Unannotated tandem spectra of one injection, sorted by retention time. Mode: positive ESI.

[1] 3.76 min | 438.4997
95.047 66
133.086 76
144.081 78
159.078 65
164.099 66
205.084 85
221.138 96
235.130 62
243.149 79
249.107 57
251.098 74
265.174 68
270.838 60
275.145 74
309.193 68
318.165 65
347.170 62
358.136 59
377.989 68
378.248 65
393.463 62
395.079 59
401.160 63
418.115 76
425.249 66
428.789 100
433.234 91
435.262 60

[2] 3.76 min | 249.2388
78.955 74
147.053 72
147.986 100
184.883 37
198.193 68
209.124 77
229.082 70

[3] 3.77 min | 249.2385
98.974 76
104.057 98
132.959 73
133.099 76
134.167 60
143.015 62
143.082 85
144.055 78
146.099 76
152.144 62
159.000 100
159.890 64
177.035 76
178.080 80
179.040 71
191.029 100
191.147 62
193.119 82
193.972 64
209.113 65
215.061 71
216.183 89
219.172 74
221.022 58
229.049 67
232.073 76
233.108 65
233.190 80

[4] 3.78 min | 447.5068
107.929 74
133.088 58
146.094 62
149.021 63
155.096 56
168.107 100
177.109 73
189.089 55
205.158 67
221.137 70
226.901 84
243.149 89
265.157 100
278.084 60
280.085 66
295.171 73
317.094 55
320.875 69
347.058 69
351.193 67
361.019 77
395.894 71
412.196 63
427.135 56
433.218 59
438.283 77
438.939 64
439.240 63

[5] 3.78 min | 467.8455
135.007 34
144.081 38
177.104 47
182.053 39
188.103 36
199.126 37
210.113 37
215.067 37
251.072 46
254.141 43
276.152 40
279.825 34
294.044 32
320.675 42
377.115 43
405.261 34
407.230 36
435.254 34
447.266 42
449.271 38
460.167 36
460.274 41
460.522 42
461.279 38
461.923 76
462.263 36
465.242 59
466.284 100

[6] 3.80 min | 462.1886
102.068 36
124.082 38
133.084 50
155.096 76
157.065 44
166.088 36
173.060 47
177.112 100
193.802 36
199.122 82
221.139 99
222.139 49
243.150 46
259.719 39
261.164 38
279.818 49
287.172 78
307.174 67
365.992 41
405.341 38
409.257 37
425.216 54
425.253 38
440.254 45
452.940 43
454.928 46
458.986 37
460.275 69

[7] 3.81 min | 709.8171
76.914 71
102.066 73
145.052 60
163.112 67
177.110 63
197.079 62
205.132 73
209.121 67
224.134 63
259.095 62
265.164 65
274.070 65
281.105 81
301.093 63
312.174 73
332.185 62
357.147 67
481.084 68
500.163 67
507.810 68
521.115 67
540.312 75
560.265 76
634.357 65
649.531 84
670.907 62
701.875 100
706.958 81

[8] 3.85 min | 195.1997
85.014 97
133.060 81
154.962 67
160.059 100
161.065 70
167.005 62
171.048 46
172.046 38
174.987 60

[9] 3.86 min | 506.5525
133.088 34
137.061 37
144.074 40
146.094 50
162.021 34
177.107 98
199.124 37
221.133 60
232.131 36
243.149 100
262.127 34
265.171 53
276.151 41
277.175 49
292.844 38
309.161 39
331.168 46
331.197 36
338.870 37
344.971 52
353.217 35
362.912 34
447.224 42
447.397 37
491.285 46
491.982 49
498.944 41
504.292 46

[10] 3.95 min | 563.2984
113.061 28
124.082 27
133.086 40
145.069 23
166.083 24
177.112 52
199.126 23
208.072 22
210.124 34
243.148 100
258.061 23
265.153 43
276.165 23
293.168 24
298.159 33
301.837 23
307.857 24
337.195 28
345.869 29
356.117 23
381.222 23
385.124 22
542.979 26
546.187 30
549.167 23
560.986 25
561.314 27
561.351 37

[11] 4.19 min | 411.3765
93.124 74
137.063 82
138.106 65
147.043 40
155.106 52
155.128 52
160.996 58
167.066 60
176.086 68
189.023 48
195.106 45
209.158 75
220.104 61
227.122 45
256.124 55
256.169 61
278.100 55
282.133 43
326.154 56
337.228 48
349.200 45
353.235 47
381.688 69
389.165 57
393.258 38
395.245 45
409.216 100
409.243 52

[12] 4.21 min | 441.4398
135.099 56
173.071 75
207.135 59
209.026 63
209.064 93
225.124 56
232.865 59
282.110 68
298.074 83
302.086 64
361.166 81
362.931 56
367.173 53
371.061 59
374.966 58
376.084 61
381.960 47
383.159 100
387.252 64
397.793 53
400.114 64
405.219 80
406.122 64
415.118 64
418.119 54
425.315 68
439.214 54
439.246 71

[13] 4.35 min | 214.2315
104.035 100
122.932 12
125.982 96
154.050 73
159.192 94
182.977 10
187.116 83

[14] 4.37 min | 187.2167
145.100 98
146.094 100
155.972 100
169.840 83
170.105 78
178.067 37
185.075 89

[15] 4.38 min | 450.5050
74.946 47
133.087 52
164.099 47
175.130 38
177.110 38
196.006 45
216.102 38
227.130 43
227.150 49
233.190 42
245.138 100
276.805 33
294.823 42
297.099 40
297.223 50
307.028 43
315.131 40
341.223 41
393.152 50
416.263 52
431.258 53
434.254 42
435.205 42
436.239 42
440.956 60
443.232 51
447.528 58
448.239 35

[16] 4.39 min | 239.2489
115.080 100
123.080 69
127.133 28
137.149 53
139.001 95
143.997 64
144.026 20
154.970 56
161.980 22
163.074 81
176.924 72
193.100 80
195.126 56
199.947 69
201.134 56
205.186 36
216.055 55
223.170 95
223.203 84
228.095 67
237.115 72
237.154 83

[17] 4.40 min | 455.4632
100.989 45
119.050 59
133.080 100
148.061 47
154.119 45
155.096 49
169.120 63
180.077 83
227.069 48
272.130 50
277.112 56
309.186 38
317.913 40
337.119 44
342.103 53
346.229 50
368.108 42
383.985 48
385.180 42
388.102 53
391.036 40
409.232 48
411.175 58
412.115 40
437.295 45
438.773 72
453.276 38
453.931 65

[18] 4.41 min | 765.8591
109.098 56
184.072 59
188.100 64
243.148 83
280.178 100
300.118 71
303.052 91
309.144 76
311.113 68
371.215 65
397.250 94
432.758 85
457.261 67
486.582 82
529.823 64
552.119 73
595.349 64
605.251 79
616.310 71
659.703 65
661.401 65
671.299 59
700.106 77
709.943 85
730.061 61
735.954 91
746.301 58
748.683 82

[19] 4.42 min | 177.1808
126.083 75
128.990 76
132.000 79
132.121 10
133.079 59
134.998 60
148.109 100
150.045 67
158.119 70
159.008 100
170.066 87

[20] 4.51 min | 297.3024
107.048 100
108.051 10
109.052 4
112.920 13
139.081 13
153.127 14
159.134 9
165.130 13
171.030 13
189.062 14
196.019 13
204.927 13
209.113 15
229.212 8
235.044 10
257.245 10
258.243 14
262.153 14
268.124 17
269.154 15
277.089 14
277.169 11
283.207 18
295.113 12
295.219 16

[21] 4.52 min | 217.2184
133.063 93
179.850 64
195.234 100
199.129 89
206.940 30
215.089 91

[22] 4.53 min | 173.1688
114.092 87
119.080 65
124.989 9
125.102 76
127.039 44
130.032 100
130.971 50
140.176 39
159.091 74

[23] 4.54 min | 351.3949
101.071 71
132.939 43
161.100 58
163.076 59
188.040 68
192.094 77
193.025 75
195.059 48
195.101 74
196.853 52
200.040 70
211.146 59
223.077 83
248.991 71
250.138 70
257.144 72
259.005 46
296.821 62
297.147 49
302.141 55
304.237 57
305.172 90
307.173 84
315.211 51
333.141 64
335.217 54
349.154 55
349.200 100

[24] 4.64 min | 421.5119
104.074 52
111.142 61
112.955 57
123.029 71
145.100 77
179.061 57
249.148 82
283.150 62
307.205 82
326.071 100
328.115 59
331.179 59
333.911 62
355.108 93
357.203 62
359.206 59
359.278 55
361.110 61
361.942 77
380.965 50
383.272 77
387.205 50
399.151 64
401.951 55
415.471 52
419.186 46
419.232 68
419.280 46

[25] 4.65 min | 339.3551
135.000 62
149.089 87
191.001 62
198.033 11
203.202 69
227.123 85
237.092 53
249.302 27
267.063 60
270.907 100
281.168 87
294.153 55
296.194 65
296.893 60
297.071 53
299.071 25
321.202 45
321.317 73
325.281 25
336.899 40
337.096 24
337.133 62

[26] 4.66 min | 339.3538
169.086 65
191.070 46
203.068 57
209.130 43
213.163 91
224.021 80
244.901 69
249.019 52
253.032 60
254.938 65
263.169 54
266.173 55
279.043 60
279.176 58
281.167 86
281.953 54
291.899 28
292.167 72
293.222 46
297.233 46
303.294 68
305.196 100
314.933 82
323.192 46
337.099 65
337.159 49
337.188 62

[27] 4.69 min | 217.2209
98.972 59
113.059 78
133.978 82
177.009 69
205.095 100

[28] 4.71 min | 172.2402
100.078 100
115.033 64
116.930 63
120.062 36
122.084 75
127.048 75
128.106 56
130.016 68
132.003 80
133.076 54
137.978 46
140.106 49
142.127 78
154.082 69
164.061 47

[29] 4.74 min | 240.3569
89.061 73
112.086 78
133.083 63
137.128 67
169.193 12
171.030 61
176.845 84
199.976 63
202.007 65
211.094 100
213.070 88
223.164 49

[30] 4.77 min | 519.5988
109.067 74
123.129 78
125.064 76
135.002 78
174.929 59
183.104 64
217.141 62
221.085 60
281.168 66
281.933 88
315.006 90
319.031 62
363.177 64
382.139 62
387.389 69
414.138 62
450.259 86
459.971 76
461.261 67
472.781 71
477.039 57
489.258 60
492.260 57
497.670 86
499.300 66
517.225 81
517.267 69
517.309 100

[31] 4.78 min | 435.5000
139.076 82
143.899 34
163.007 85
177.091 38
185.083 57
191.097 74
201.117 45
209.164 100
220.142 58
227.123 74
249.135 62
289.141 75
299.019 86
318.175 58
345.148 91
364.262 74
377.053 54
391.957 45
393.286 74
399.231 51
400.237 54
405.057 52
415.086 66
417.261 72
418.262 49
425.853 38
433.215 71
433.253 49

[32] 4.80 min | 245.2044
106.087 35
112.968 65
116.975 45
128.991 33
138.120 75
143.015 11
147.120 17
160.982 52
162.982 49
167.067 32
183.016 32
184.002 42
189.161 54
205.132 39
205.994 57
206.037 45
215.765 44
226.919 20
228.119 50
236.792 11
238.993 56
243.058 100
243.089 37
243.130 44

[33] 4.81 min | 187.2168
142.975 100
143.993 73
145.069 42
145.103 71
149.060 94
156.059 85
163.114 58
177.028 65

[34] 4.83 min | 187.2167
116.953 82
127.122 61
128.986 100
145.074 100
145.928 78
163.117 69
163.941 92
175.092 20
185.103 92

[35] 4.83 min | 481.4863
107.091 100
134.017 70
164.936 62
209.113 64
233.099 68
249.158 68
249.192 77
262.063 70
285.123 74
309.890 52
323.168 48
344.846 48
385.141 65
391.194 48
392.147 64
395.281 61
396.144 64
413.280 67
420.132 62
429.157 76
437.012 65
439.103 55
440.154 71
445.257 59
461.210 48
462.232 59
479.253 73
479.300 76

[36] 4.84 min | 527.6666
116.041 63
133.081 50
146.092 95
153.125 59
162.064 61
277.099 55
277.179 59
293.049 61
298.779 61
306.961 70
358.408 56
373.184 56
416.884 83
432.163 48
438.143 47
453.707 67
457.002 63
465.210 52
469.279 50
469.330 64
473.257 55
484.206 61
508.304 80
511.945 59
512.039 100
521.193 47
525.288 83
525.336 56

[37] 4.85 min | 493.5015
111.044 74
130.037 78
149.128 75
175.981 65
201.024 29
216.157 100
244.179 41
247.051 65
250.145 58
268.150 58
279.100 74
279.902 55
334.883 48
361.212 65
376.930 55
391.186 71
395.289 42
402.958 67
403.265 48
406.263 49
419.243 38
435.154 58
441.788 36
448.264 45
477.317 41
490.276 62
491.210 38
491.965 64

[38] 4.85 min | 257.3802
89.057 60
130.998 63
145.112 92
174.990 44
193.158 68
196.089 29
196.971 71
209.044 68
212.029 61
214.126 84
237.220 79
240.145 66
255.104 100

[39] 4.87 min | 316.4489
94.064 15
107.989 13
123.054 15
135.001 15
137.079 13
139.076 12
140.990 14
195.012 14
197.188 28
197.983 17
202.072 16
211.071 18
218.037 14
236.110 14
242.215 13
243.099 14
247.202 16
250.254 18
257.110 15
262.262 12
265.997 13
275.129 19
276.907 14
280.261 100
281.266 37
284.142 15
288.104 19
298.268 21

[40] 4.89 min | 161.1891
87.938 100
121.975 51
125.059 51
132.078 47
142.965 54
144.992 66
145.074 32
146.079 65
147.046 60
150.187 53

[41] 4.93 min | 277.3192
115.116 56
164.987 100
185.078 69
199.141 81
217.106 69
233.059 65
234.102 78
237.135 56

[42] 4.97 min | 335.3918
120.092 61
169.076 39
170.993 48
176.938 24
210.089 49
218.116 50
218.992 36
227.057 41
251.108 59
268.959 59
277.169 24
278.970 59
289.162 44
291.182 21
293.110 27
319.277 44
333.163 48
333.200 100

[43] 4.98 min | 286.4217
116.107 36
133.076 86
136.061 20
136.114 34
144.098 49
150.045 100
184.015 39
187.037 63
191.029 61
193.191 51
193.994 59
213.157 56
217.188 59
222.098 100
240.231 19
268.268 83
284.293 76

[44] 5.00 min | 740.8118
134.017 71
135.005 71
171.137 70
221.132 61
256.896 64
287.982 53
304.974 54
446.076 91
485.670 90
506.225 64
511.323 57
571.198 54
624.876 100
629.465 53
670.279 69
674.380 61
675.378 71
687.131 56
698.548 60
715.383 57
715.521 53
718.265 57
726.420 60
729.292 57
737.324 76
737.939 59
738.388 64
738.432 60

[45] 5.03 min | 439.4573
147.116 48
155.892 34
213.015 86
218.122 79
227.120 52
272.169 95
289.108 70
310.264 71
314.170 70
323.182 80
323.218 61
336.947 55
351.152 57
353.011 52
354.223 77
355.982 52
360.158 82
366.937 80
367.055 68
370.353 45
401.229 100
421.160 39
421.315 57
425.200 64
437.157 68
437.220 45
437.279 66
437.757 68

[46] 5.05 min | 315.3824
81.935 76
96.910 48
120.133 28
121.942 11
125.846 72
127.962 100
131.003 74
144.880 56
159.013 22
164.211 80
184.986 85
194.099 94
203.923 65
247.067 11
253.197 35
257.189 54
270.121 83
272.028 63
277.178 61
279.193 57
281.923 11
296.232 67
298.153 85
300.911 98
305.683 44

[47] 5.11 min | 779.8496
119.994 98
186.129 82
228.272 70
299.081 84
309.059 82
321.085 78
330.115 74
340.932 78
359.146 88
394.355 98
405.241 72
424.949 72
439.239 98
442.950 84
457.154 72
480.670 100
509.228 76
547.285 96
549.373 80
577.846 96
617.328 90
691.084 84
692.952 78
693.282 78
719.128 76
723.323 72
746.484 72
761.411 72

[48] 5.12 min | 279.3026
99.029 56
139.106 100
154.831 83
178.063 8
179.069 47
181.053 58
185.929 86
187.111 73
213.160 68
222.077 63
236.125 71
251.133 14
276.920 76
277.095 78
277.179 64

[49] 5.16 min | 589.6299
137.058 16
213.113 30
227.126 44
245.138 18
293.165 19
383.202 29
384.210 20
392.690 20
393.116 16
397.217 45
401.215 94
402.219 21
415.225 100
416.237 27
435.275 15
438.198 16
469.089 19
482.565 17
515.295 16
533.318 20
552.189 19
553.304 50
554.312 25
555.306 32
569.280 22
571.304 65
572.317 23
586.372 17

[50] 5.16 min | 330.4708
107.968 20
110.058 21
161.093 28
171.103 30
178.957 15
187.225 17
199.099 25
223.848 7
264.266 22
267.138 16
278.246 7
290.249 26
293.263 23
294.275 100
295.283 48
296.266 26
297.319 5
298.046 14
307.163 17
312.283 16
313.282 22
328.209 22

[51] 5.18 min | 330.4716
95.010 26
116.135 32
119.100 22
133.104 25
135.002 29
153.103 28
155.108 23
172.104 40
189.131 28
224.903 27
225.160 28
228.233 30
241.000 25
247.020 25
256.988 25
263.094 22
264.266 54
277.264 32
291.036 29
293.257 24
294.278 100
294.308 25
295.018 25
296.280 35
312.289 73
315.222 22
322.160 25
326.952 32

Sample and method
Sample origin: Homo sapiens
Mass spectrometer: maXis
Material: skin swab
Clinical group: healthy
Extract: ethanol-water (1:1)
Method: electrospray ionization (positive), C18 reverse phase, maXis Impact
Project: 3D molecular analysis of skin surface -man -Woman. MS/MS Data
